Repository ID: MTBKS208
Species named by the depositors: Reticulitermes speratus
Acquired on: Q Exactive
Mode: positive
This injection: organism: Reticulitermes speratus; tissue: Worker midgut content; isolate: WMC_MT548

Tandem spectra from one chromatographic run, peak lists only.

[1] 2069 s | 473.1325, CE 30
m_z = [171.0355,295.9225,370.9448,434.3186,473.1300]
height = [79,80,83,96,100]

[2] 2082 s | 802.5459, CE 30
m_z = [81.0706,86.0971,104.1077,164.9550,184.0739,325.4034,378.0709,384.7743,722.6832]
height = [32,100,48,62,42,33,32,31,37]

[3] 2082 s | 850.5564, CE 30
m_z = [86.0975,146.9824,577.5191,578.5214,599.5012,600.5061,723.4905,724.4987,782.5673,783.5715]
height = [39,100,22,8,34,12,17,10,12,9]

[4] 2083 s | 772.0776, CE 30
m_z = [86.0973,125.0004,146.9823,184.0739,185.0775,577.5213,599.5024]
height = [11,3,16,100,7,3,4]

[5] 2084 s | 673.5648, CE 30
m_z = [83.0866,191.9197,236.2387,264.2708,530.5321,531.5334,532.5385,548.5400,549.5448,550.5409]
height = [20,20,67,28,82,100,25,35,33,21]

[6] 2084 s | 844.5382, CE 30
m_z = [86.0974,146.9823,268.0261,478.3275,504.3469,562.2802,577.5216,739.4581,798.5277,799.5364]
height = [100,36,26,80,97,26,31,34,33,27]

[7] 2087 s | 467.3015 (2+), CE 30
m_z = [73.0293,80.0553,87.0447,89.0607,91.5952,102.0684,133.0864,149.1178,155.0997,177.1124]
height = [10,8,13,100,9,16,81,11,10,27]

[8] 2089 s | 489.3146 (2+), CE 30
m_z = [73.0292,80.0554,87.0447,89.0606,91.5933,102.0682,133.0865,149.1175,155.0996,177.1126]
height = [10,7,18,100,20,7,83,8,8,27]

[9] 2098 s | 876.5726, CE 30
m_z = [86.0976,146.9823,504.3466,603.5366,604.5370,625.5197,626.5208,749.5096,808.5803,809.5871]
height = [33,100,15,20,8,38,16,14,14,7]

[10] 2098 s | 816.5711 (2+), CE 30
m_z = [146.9823,162.9562,603.5360,625.5184,626.5223,749.5114,765.4851,766.4893,808.5837,824.5587]
height = [100,67,47,94,43,46,51,24,40,24]

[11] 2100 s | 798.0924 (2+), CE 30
m_z = [146.9822,184.0739,185.0773,504.3459,603.5368,625.5181,626.5214,749.5119,808.5848,809.5878]
height = [19,100,6,7,7,18,9,9,9,6]

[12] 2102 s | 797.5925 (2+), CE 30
m_z = [146.9822,184.0739,504.3465,603.5358,625.5181,626.5214,749.5106,750.5145,808.5834,809.5886]
height = [19,100,7,8,20,8,10,5,10,5]

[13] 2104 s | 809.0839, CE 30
m_z = [81.0707,86.0974,146.9823,467.2540,603.5364,604.5398,625.5176,626.5211,749.5095,750.5129]
height = [5,27,100,4,14,7,25,15,5,4]

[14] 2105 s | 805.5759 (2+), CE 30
m_z = [162.9564,184.0739,504.3457,505.3477,603.5358,666.2860,765.4824,766.4808,824.5528,825.5530]
height = [13,100,95,23,14,9,20,10,25,11]

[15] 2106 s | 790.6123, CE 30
m_z = [57.0709,71.0865,81.0708,95.0864,109.1020,184.0740,185.0775,186.0783,605.5515,606.5558]
height = [14,12,15,18,13,100,37,32,36,20]

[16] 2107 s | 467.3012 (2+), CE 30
m_z = [73.0291,87.0449,89.0607,102.0683,124.0814,131.0703,133.0864,149.1177,177.1125,221.1392]
height = [9,16,100,9,9,8,84,13,26,9]

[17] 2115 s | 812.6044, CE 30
m_z = [86.0973,110.0219,120.9666,162.9562,184.0740,185.0772,207.9986,605.5502,606.5518,627.5336]
height = [18,8,22,18,100,13,65,10,6,6]

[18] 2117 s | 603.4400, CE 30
m_z = [57.0708,81.0351,89.9143,145.9414]
height = [100,96,92,95]

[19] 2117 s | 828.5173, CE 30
m_z = [75.9935,77.9316,122.0956,223.9729,367.3145,429.1321,433.1308,477.2297]
height = [8,8,9,100,8,10,12,25]

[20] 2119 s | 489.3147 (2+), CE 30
m_z = [73.0291,87.0446,89.0606,91.5914,124.0813,133.0865,149.1176,177.1125,207.1022,221.1385]
height = [12,20,100,21,9,92,13,32,8,10]

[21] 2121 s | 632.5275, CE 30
m_z = [57.0708,71.0863,73.0293,83.0862,85.1020,105.0012,147.0475,428.4636,533.3599,613.0255]
height = [28,33,20,17,23,100,21,11,13,14]

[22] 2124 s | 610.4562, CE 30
m_z = [91.0582,239.0958,285.0096,299.0617,341.2124,342.2161,343.2108,355.0699,356.0715,610.4529]
height = [32,28,34,21,100,39,16,45,16,14]

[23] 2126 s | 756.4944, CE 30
m_z = [86.0974,179.9832,184.0739]
height = [6,2,100]

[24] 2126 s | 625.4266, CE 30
m_z = [58.9179,74.0837,82.0414,82.8854,120.8384,143.8411,166.8800,175.9247,506.2222,625.4319]
height = [56,61,69,70,66,66,80,62,100,100]

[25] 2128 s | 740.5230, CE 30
m_z = [120.9669,139.0731,164.0089,220.2068,277.1423,447.2595,577.5242]
height = [47,44,100,70,29,30,38]

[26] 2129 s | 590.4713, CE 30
m_z = [57.0709,69.0708,71.0865,72.0898,73.0293,85.1023,105.0014,106.9972,147.0477,149.0434]
height = [63,16,69,15,41,38,98,100,18,19]

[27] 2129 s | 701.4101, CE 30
m_z = [54.1669,55.1266,65.9606,71.1304,83.2332,91.5918,160.5844,375.6017,701.4118]
height = [5,7,6,5,6,38,7,7,100]

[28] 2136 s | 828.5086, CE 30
m_z = [223.9732,321.2112,339.2226,444.2209,457.2023,475.2137,476.2166,500.2477,517.2608,782.4996]
height = [14,11,19,19,29,100,19,16,43,17]

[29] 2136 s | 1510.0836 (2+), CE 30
m_z = [441.2390,603.5354,604.5392,625.5184,626.5228,723.4948,724.4949,766.5370,767.5389,788.5190]
height = [11,65,23,100,28,56,15,91,33,8]

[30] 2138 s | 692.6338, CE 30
m_z = [81.0708,95.0859,109.1019,123.1180,164.0069,253.8601,278.2560,307.1006,605.6613]
height = [100,46,68,53,46,60,45,54,46]
